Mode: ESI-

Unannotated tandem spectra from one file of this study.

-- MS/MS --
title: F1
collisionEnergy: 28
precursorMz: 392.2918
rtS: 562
(93.0006, 100%)

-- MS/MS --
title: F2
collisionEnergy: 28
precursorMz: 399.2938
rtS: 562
(131.0161, 100%)
(73.0285, 54%)
(381.2830, 31%)
(327.2361, 21%)
(399.2938, 13%)
(383.2603, 10%)
(382.2865, 9%)
(150.9880, 7%)
(164.0709, 7%)
(149.0268, 6%)
(328.2377, 5%)
(132.0174, 5%)
(309.2252, 4%)
(143.0343, 3%)
(325.2565, 3%)
(384.2658, 3%)

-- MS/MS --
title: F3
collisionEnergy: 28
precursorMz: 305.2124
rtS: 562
(305.2122, 100%)
(261.2224, 26%)
(261.1609, 8%)

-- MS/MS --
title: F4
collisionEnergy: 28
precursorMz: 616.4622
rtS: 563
(59.0129, 100%)
(570.4571, 10%)
(61.9874, 4%)
(571.4621, 4%)
(556.4406, 3%)
(356.3162, 2%)

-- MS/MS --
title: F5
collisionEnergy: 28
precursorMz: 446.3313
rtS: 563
(61.9874, 100%)
(417.2138, 87%)
(225.0069, 62%)
(148.9353, 57%)

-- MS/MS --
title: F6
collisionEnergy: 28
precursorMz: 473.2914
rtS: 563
(87.0078, 100%)
(473.2856, 35%)
(429.3004, 19%)
(385.3118, 12%)

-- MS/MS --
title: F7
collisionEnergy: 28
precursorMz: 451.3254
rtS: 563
(451.3252, 100%)
(50.1485, 5%)
(449.3092, 2%)
(50.1459, 2%)
(50.2600, 1%)

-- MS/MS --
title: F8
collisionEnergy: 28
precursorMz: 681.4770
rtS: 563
(681.4772, 100%)
(96.9591, 38%)
(381.2104, 11%)
(382.2139, 3%)
(679.4603, 3%)

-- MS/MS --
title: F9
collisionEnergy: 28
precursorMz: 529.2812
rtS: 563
(484.3793, 100%)

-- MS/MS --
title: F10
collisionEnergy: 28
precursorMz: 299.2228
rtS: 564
(59.0129, 100%)
(227.2012, 73%)
(89.0234, 58%)
(75.0078, 51%)
(297.2432, 38%)
(299.2228, 17%)
(241.2172, 14%)
(251.2378, 13%)
(228.2045, 13%)
(71.0129, 12%)

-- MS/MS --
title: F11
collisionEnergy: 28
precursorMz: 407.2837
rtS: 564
(61.9874, 100%)
(93.0003, 99%)
(362.3181, 69%)
(343.2671, 42%)
(325.2560, 39%)

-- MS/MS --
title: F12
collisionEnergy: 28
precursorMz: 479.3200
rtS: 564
(479.3199, 100%)
(96.9591, 46%)
(53.2592, 4%)
(53.2563, 2%)
